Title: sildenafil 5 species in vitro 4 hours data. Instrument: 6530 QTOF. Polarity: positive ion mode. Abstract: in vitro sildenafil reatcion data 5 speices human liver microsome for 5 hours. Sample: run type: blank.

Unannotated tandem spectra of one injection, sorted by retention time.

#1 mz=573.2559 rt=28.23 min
strong (>30%): 573.253 343.137
medium (5-30%): 501.231 271.119 344.137 198.124
weak (<5%): 376.764 181.070 325.121 227.145

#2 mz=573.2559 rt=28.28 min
strong (>30%): 573.256
medium (5-30%): 343.132 501.241 344.152 253.105 289.130
weak (<5%): 325.132 207.066 502.241 326.137

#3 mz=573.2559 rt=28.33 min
strong (>30%): 573.258 343.138
medium (5-30%): 501.235 344.129 140.070 502.239
weak (<5%): 353.224 457.213 325.143 342.120

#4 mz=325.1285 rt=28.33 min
strong (>30%): 150.956 206.854
medium (5-30%): 122.985 175.107 220.877 147.070 106.038 222.909 220.920 156.028

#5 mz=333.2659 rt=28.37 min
strong (>30%): 109.099 164.909 121.062 188.945 105.072 137.032 206.898 131.081 120.093 107.084

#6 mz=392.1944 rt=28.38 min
strong (>30%): 100.051 214.863 123.011 303.181 139.040 184.114 179.104
medium (5-30%): 105.005 103.050 159.040

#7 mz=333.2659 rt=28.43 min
strong (>30%): 109.099 108.089 119.082 157.094 131.086
medium (5-30%): 107.084 115.056 121.067 109.062 121.098

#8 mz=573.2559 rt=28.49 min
strong (>30%): 573.251
medium (5-30%): 343.138 501.230 271.117 502.221
weak (<5%): 311.126 340.119 344.137 180.950 165.064

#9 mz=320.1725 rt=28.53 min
strong (>30%): 100.048 133.086 105.065 202.906 125.058 136.020 159.910
medium (5-30%): 101.055 220.916 126.057

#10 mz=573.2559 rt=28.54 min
strong (>30%): 573.255 343.138
medium (5-30%): 501.232 502.240 271.112
weak (<5%): 344.144 485.197 341.082 332.895 258.097

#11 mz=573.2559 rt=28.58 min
strong (>30%): 573.253 343.138
medium (5-30%): 501.229 344.140 502.230 271.117
weak (<5%): 289.115 431.096 171.073 169.925

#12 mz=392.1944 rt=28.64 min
strong (>30%): 100.049
medium (5-30%): 243.071 171.075 134.066 119.089 233.079 172.083 357.177 192.998 163.040

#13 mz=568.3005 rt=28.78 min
strong (>30%): 100.048
medium (5-30%): 101.050
weak (<5%): 283.116 125.019 330.180 329.000 100.123 257.104 251.123 105.010

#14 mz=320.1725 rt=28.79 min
strong (>30%): 100.049 158.103 125.057 285.777 132.923
medium (5-30%): 143.046 175.076 152.908 178.070 202.911

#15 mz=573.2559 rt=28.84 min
strong (>30%): 573.256
medium (5-30%): 501.238 343.138 344.143 140.071
weak (<5%): 502.229 527.266 253.107 217.110 151.070

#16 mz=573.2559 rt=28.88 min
strong (>30%): 573.256 343.134
medium (5-30%): 501.230 344.147 502.236
weak (<5%): 253.110 133.087 485.199 271.108 175.065

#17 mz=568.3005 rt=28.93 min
strong (>30%): 100.048
medium (5-30%): 136.076 101.049 115.059
weak (<5%): 195.088 165.059 325.125 127.074 140.064 491.864

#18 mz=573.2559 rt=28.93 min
strong (>30%): 573.253
medium (5-30%): 343.137 501.239
weak (<5%): 227.095 325.133 503.245 568.380 502.234 344.132 240.147

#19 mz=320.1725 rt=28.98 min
strong (>30%): 100.048 202.902 211.154
medium (5-30%): 183.073 223.103 244.886 167.073 125.056 135.890 216.908

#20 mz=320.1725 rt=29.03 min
strong (>30%): 100.049
medium (5-30%): 171.056 183.113 143.091 144.917 242.890 147.117 227.946
weak (<5%): 158.863 202.940

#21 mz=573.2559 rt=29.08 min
strong (>30%): 573.251
medium (5-30%): 501.236 343.138 344.139 271.109
weak (<5%): 326.133 160.042 502.244 227.104 289.122

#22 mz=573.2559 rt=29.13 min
strong (>30%): 573.253 343.139
medium (5-30%): 501.233 271.116
weak (<5%): 325.117 344.147 485.186 253.094 322.808 315.133

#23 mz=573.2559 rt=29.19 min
strong (>30%): 573.253 343.137
medium (5-30%): 501.235 271.118 344.128
weak (<5%): 485.211 345.127 360.983 502.239 167.064

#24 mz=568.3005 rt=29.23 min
strong (>30%): 100.047
medium (5-30%): 101.055 143.071 343.994 174.131 239.086
weak (<5%): 253.141 265.056 357.121 269.135

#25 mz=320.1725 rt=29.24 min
strong (>30%): 100.046 125.061 139.011 104.050
medium (5-30%): 105.068 184.927 151.061 227.850 178.076 188.897

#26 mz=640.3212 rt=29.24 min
strong (>30%): 100.048 136.061
medium (5-30%): 362.371 137.064 184.176 214.935 210.015 269.060 500.721 310.167

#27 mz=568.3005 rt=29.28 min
strong (>30%): 100.047
medium (5-30%): 143.071 101.049 300.840 126.062
weak (<5%): 259.112 100.858 469.098 245.048 426.180

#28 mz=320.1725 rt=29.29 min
strong (>30%): 100.046 113.060 190.924
medium (5-30%): 260.955 222.888 182.950 129.052 202.910 180.981 115.054

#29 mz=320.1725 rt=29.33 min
strong (>30%): 100.048 238.058 220.913
medium (5-30%): 128.057 202.913 157.964 118.062 124.084 274.884 149.094

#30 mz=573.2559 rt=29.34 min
strong (>30%): 573.253 343.139
medium (5-30%): 501.236 344.147
weak (<5%): 502.232 272.114 271.112 413.178 345.424 197.099

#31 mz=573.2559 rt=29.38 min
strong (>30%): 573.256 343.139
medium (5-30%): 501.231 253.101 344.140 369.229 485.218 140.070
weak (<5%): 289.138 279.091

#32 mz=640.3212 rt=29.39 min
strong (>30%): 100.048
medium (5-30%): 136.060 101.050 141.069 204.083 367.191 370.387 177.055 145.058 412.012

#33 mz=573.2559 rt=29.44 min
strong (>30%): 573.252 343.140
medium (5-30%): 344.144 501.225 502.238 271.121 212.117
weak (<5%): 352.175 222.106 101.046

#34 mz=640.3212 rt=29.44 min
strong (>30%): 100.047
medium (5-30%): 101.047 340.186 149.052 161.085 434.753 563.359 567.257 343.138 169.107

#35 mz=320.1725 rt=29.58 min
strong (>30%): 100.047 103.052 121.075 152.115
medium (5-30%): 125.060 141.073 202.904 145.022 144.911 105.074

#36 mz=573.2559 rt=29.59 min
strong (>30%): 573.256
medium (5-30%): 343.143 501.233 369.163 344.147 183.062
weak (<5%): 530.225 325.119 189.095 271.113

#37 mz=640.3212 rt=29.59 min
strong (>30%): 100.048 136.059
medium (5-30%): 573.247 101.052 143.078 339.118 501.859 304.802 127.036
weak (<5%): 120.087

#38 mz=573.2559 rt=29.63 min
strong (>30%): 573.252
medium (5-30%): 343.137 501.232
weak (<5%): 149.015 467.160 344.142 319.799 325.123 429.218 209.009

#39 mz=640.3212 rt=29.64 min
strong (>30%): 100.048
medium (5-30%): 573.248 143.076 423.248 136.077 152.077 199.048 423.157 307.806 383.191

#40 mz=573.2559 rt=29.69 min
strong (>30%): 573.255
medium (5-30%): 343.136 501.225
weak (<5%): 213.066 291.112 457.189 344.142 355.146 325.135 225.069

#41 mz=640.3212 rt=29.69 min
strong (>30%): 100.047 136.065
medium (5-30%): 282.101 129.100 101.050 333.119 143.071 114.054 127.049 101.077

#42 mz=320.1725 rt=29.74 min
strong (>30%): 100.048 220.909 144.917 156.090 111.075 145.003 140.956 135.121 213.113
medium (5-30%): 102.011

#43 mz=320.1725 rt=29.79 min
strong (>30%): 100.047 208.063 118.925
medium (5-30%): 222.881 159.999 101.046 119.084 109.112 188.919 118.078

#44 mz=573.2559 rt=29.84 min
strong (>30%): 573.257 343.140
medium (5-30%): 501.238 486.203 344.141 253.109 138.025
weak (<5%): 291.966 485.191 567.333

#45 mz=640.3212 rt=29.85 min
strong (>30%): 100.048 136.063
medium (5-30%): 133.088 137.068 473.978 573.253 341.111 100.008 348.095 535.519

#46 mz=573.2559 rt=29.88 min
strong (>30%): 573.258 343.141
medium (5-30%): 501.236 139.028
weak (<5%): 533.298 271.121 299.048 502.248 166.980 221.074

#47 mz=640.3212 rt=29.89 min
strong (>30%): 100.048
medium (5-30%): 116.017 339.193 415.126 574.261 136.067 195.061 563.361
weak (<5%): 535.195 177.112

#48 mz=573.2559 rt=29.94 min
strong (>30%): 573.253 343.143
medium (5-30%): 501.232 515.220 325.130
weak (<5%): 344.138 343.926 271.115 343.232 502.229

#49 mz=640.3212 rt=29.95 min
strong (>30%): 100.046 136.058 244.120 129.067
medium (5-30%): 573.236 271.114 323.051 326.129 493.100 585.255

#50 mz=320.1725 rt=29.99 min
strong (>30%): 100.049
medium (5-30%): 123.046 125.052 182.903 153.910 107.084 202.064 160.964 198.933 111.044

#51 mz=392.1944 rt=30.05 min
strong (>30%): 100.049 224.841
medium (5-30%): 105.027 137.974 100.093 214.850 232.862 197.162 213.116 207.762

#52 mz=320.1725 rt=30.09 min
strong (>30%): 100.050
medium (5-30%): 214.857 213.113 131.005 132.971 224.886 122.953 279.124 202.893 131.034

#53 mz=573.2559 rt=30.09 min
strong (>30%): 573.253 343.141
medium (5-30%): 501.232 350.835
weak (<5%): 502.231 344.133 414.188 359.137 253.103 403.227

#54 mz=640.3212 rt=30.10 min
strong (>30%): 100.049
medium (5-30%): 200.076 115.088 574.269 134.072 136.058 290.015 181.104 573.249 345.169

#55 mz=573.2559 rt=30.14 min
strong (>30%): 573.253 343.138
medium (5-30%): 501.231 344.138 502.237
weak (<5%): 485.215 209.077 503.255 140.064 286.104

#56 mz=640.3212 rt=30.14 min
strong (>30%): 100.050 133.084 313.122
medium (5-30%): 136.060 182.088 573.253 101.051 235.094 105.952 409.928

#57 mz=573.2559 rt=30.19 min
strong (>30%): 573.258 343.140
medium (5-30%): 501.233 271.115 485.199 197.085 187.061 123.044
weak (<5%): 502.242 326.120

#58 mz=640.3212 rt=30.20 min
strong (>30%): 100.048 136.066 270.826 143.071
medium (5-30%): 268.164 447.685 574.263 269.161 509.194 484.485

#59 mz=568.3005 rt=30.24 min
strong (>30%): 100.048
medium (5-30%): 101.048 113.058 250.132 140.066
weak (<5%): 404.155 279.057 195.064 281.142 299.091

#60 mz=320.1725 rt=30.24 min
strong (>30%): 100.049 117.011 120.080 202.908 211.082
medium (5-30%): 149.094 144.081 248.095 188.896 243.876

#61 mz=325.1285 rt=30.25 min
strong (>30%): 202.906 123.079 172.864 190.933 208.888
medium (5-30%): 144.922 200.918 310.136 133.105 246.865

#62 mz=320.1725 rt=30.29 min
strong (>30%): 100.047 106.075 202.920
medium (5-30%): 202.038 144.919 220.929 143.033 100.098 125.073 184.898

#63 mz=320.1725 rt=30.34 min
strong (>30%): 100.049
medium (5-30%): 127.056 198.858 236.063 186.915 237.104 127.092 278.350 100.110 105.074

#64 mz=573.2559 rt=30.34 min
strong (>30%): 573.255
medium (5-30%): 343.133 501.241 344.142 271.116 325.123 228.094
weak (<5%): 502.233 227.143 529.220

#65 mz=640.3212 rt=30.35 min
strong (>30%): 100.049
medium (5-30%): 101.048 498.985 573.245 463.160 214.108 555.124 140.073 143.120 143.064

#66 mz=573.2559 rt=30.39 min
strong (>30%): 573.258
medium (5-30%): 343.136 501.233 502.233 271.111
weak (<5%): 287.111 325.130 503.235 504.305 227.089

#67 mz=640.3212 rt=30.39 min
strong (>30%): 100.049 136.067
medium (5-30%): 171.064 367.097 110.032 458.779 434.215 566.049 101.056 379.236

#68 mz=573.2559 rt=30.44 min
strong (>30%): 573.258 343.140
medium (5-30%): 297.132 501.240 502.243 457.205
weak (<5%): 292.142 275.149 344.140 485.183

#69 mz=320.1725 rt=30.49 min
strong (>30%): 125.061 100.048 107.087
medium (5-30%): 232.082 145.015 157.067 251.019 188.188 198.930 201.013

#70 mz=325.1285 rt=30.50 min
strong (>30%): 179.048 196.962 204.932 297.179 250.904
medium (5-30%): 144.916 263.015 146.103 145.100 121.106

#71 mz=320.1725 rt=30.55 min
strong (>30%): 100.048 261.051 154.077 238.935 101.977
medium (5-30%): 222.115 133.028 100.088 220.915 142.985

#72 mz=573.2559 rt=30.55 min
strong (>30%): 573.253 343.135
medium (5-30%): 344.149 501.228 502.227
weak (<5%): 485.207 255.105 304.797 408.121 225.104

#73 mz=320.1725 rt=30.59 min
strong (>30%): 100.045 149.021 202.904 202.927
medium (5-30%): 109.103 113.060 135.071 112.034 145.066 130.072

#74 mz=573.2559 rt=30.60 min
strong (>30%): 573.253 343.134
medium (5-30%): 501.237
weak (<5%): 502.218 147.033 345.145 344.148 271.110 485.206 325.123

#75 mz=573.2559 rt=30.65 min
strong (>30%): 573.257 343.140
medium (5-30%): 501.228 271.110 344.138 502.241
weak (<5%): 145.825 413.176 503.231 126.073

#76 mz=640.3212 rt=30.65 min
strong (>30%): 136.060 355.142 100.048 120.081 569.307
medium (5-30%): 575.283 297.773 133.081 101.047 557.217

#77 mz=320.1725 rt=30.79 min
strong (>30%): 100.049
medium (5-30%): 125.057 138.091 116.071 119.076 186.147 115.032 122.075 220.955 220.925

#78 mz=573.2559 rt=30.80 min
strong (>30%): 573.255
medium (5-30%): 343.135 501.227 271.122 502.234
weak (<5%): 485.206 326.082 326.125 129.045 413.187

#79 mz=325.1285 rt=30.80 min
strong (>30%): 178.883 144.095 148.922 220.871
medium (5-30%): 177.174 121.062 231.125 137.046 202.930 177.060

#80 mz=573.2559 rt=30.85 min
strong (>30%): 573.256 343.137 501.232
medium (5-30%): 344.143 271.115 167.063 475.203 502.240
weak (<5%): 272.109 485.205

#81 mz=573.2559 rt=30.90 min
strong (>30%): 573.256
medium (5-30%): 343.133 501.226 133.084 327.144 325.135 271.116 502.240 104.105 344.137

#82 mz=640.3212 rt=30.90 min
strong (>30%): 136.064 100.049 292.868 101.050 245.132 117.084 212.102
medium (5-30%): 295.090 117.057 105.067

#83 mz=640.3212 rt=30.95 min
strong (>30%): 136.062 100.047
medium (5-30%): 573.241 435.223 312.059 583.243 285.139 325.111 410.031 117.057

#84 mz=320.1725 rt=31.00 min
strong (>30%): 100.048
medium (5-30%): 127.037 125.057 184.896 129.064 191.129 236.137 164.144 145.058 138.829

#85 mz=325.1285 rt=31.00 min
strong (>30%): 202.912 105.072 191.092 195.885 188.929 212.884
medium (5-30%): 135.044 151.059 109.063 184.930

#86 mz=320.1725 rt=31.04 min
strong (>30%): 100.048 144.910
medium (5-30%): 125.056 202.911 101.053 199.886 274.773 173.836 117.045 133.001

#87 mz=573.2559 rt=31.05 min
strong (>30%): 573.250 343.138
medium (5-30%): 271.122 501.230 344.145 426.256 201.095
weak (<5%): 198.945 253.108 502.233

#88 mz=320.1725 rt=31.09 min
strong (>30%): 125.060 100.047
medium (5-30%): 134.105 244.888 194.862 101.064 181.109 144.090 123.029 132.988

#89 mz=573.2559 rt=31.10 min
strong (>30%): 573.255
medium (5-30%): 343.139 325.120 501.229 271.123 200.082 187.126
weak (<5%): 499.193 344.134 485.196

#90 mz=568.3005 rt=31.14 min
strong (>30%): 100.050
medium (5-30%): 101.050 117.053 251.894
weak (<5%): 385.220 100.098 365.195 561.258 381.151 147.109

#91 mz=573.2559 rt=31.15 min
strong (>30%): 573.258
medium (5-30%): 343.139 502.239 501.235 503.241 344.142
weak (<5%): 140.074 413.183 414.177 253.108

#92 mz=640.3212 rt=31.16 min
strong (>30%): 136.060 100.050
medium (5-30%): 143.074 283.053 211.116 110.055 213.090 318.169 580.081 439.540

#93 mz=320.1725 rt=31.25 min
strong (>30%): 100.046 145.102
medium (5-30%): 184.897 125.061 115.053 110.987 198.922 146.028 245.827 116.996

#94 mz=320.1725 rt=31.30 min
strong (>30%): 100.050 135.081 125.057 122.103
medium (5-30%): 160.976 116.924 167.058 118.979 198.932 129.072

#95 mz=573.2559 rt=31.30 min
strong (>30%): 573.259 343.140
medium (5-30%): 344.146 501.226 502.245 272.117 485.183 237.157 249.084
weak (<5%): 289.120

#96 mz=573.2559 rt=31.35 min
strong (>30%): 573.254 343.135
medium (5-30%): 501.225 409.148 502.241 485.202 253.109 344.137
weak (<5%): 373.766 131.035

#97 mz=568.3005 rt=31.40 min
strong (>30%): 100.049
medium (5-30%): 101.050 325.798 223.157 215.086
weak (<5%): 339.201 140.070 123.043 213.092 100.126

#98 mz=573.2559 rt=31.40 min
strong (>30%): 573.250
medium (5-30%): 343.138 501.237 239.092
weak (<5%): 344.133 272.111 502.236 325.120 271.120 115.080

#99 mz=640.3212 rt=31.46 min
strong (>30%): 100.048 232.089 136.062
medium (5-30%): 611.243 105.071 367.126 382.924 176.061 573.243 101.048

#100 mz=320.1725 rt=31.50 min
strong (>30%): 100.050 125.053 107.089
medium (5-30%): 214.936 146.941 153.885 159.083 200.921 171.120 130.070
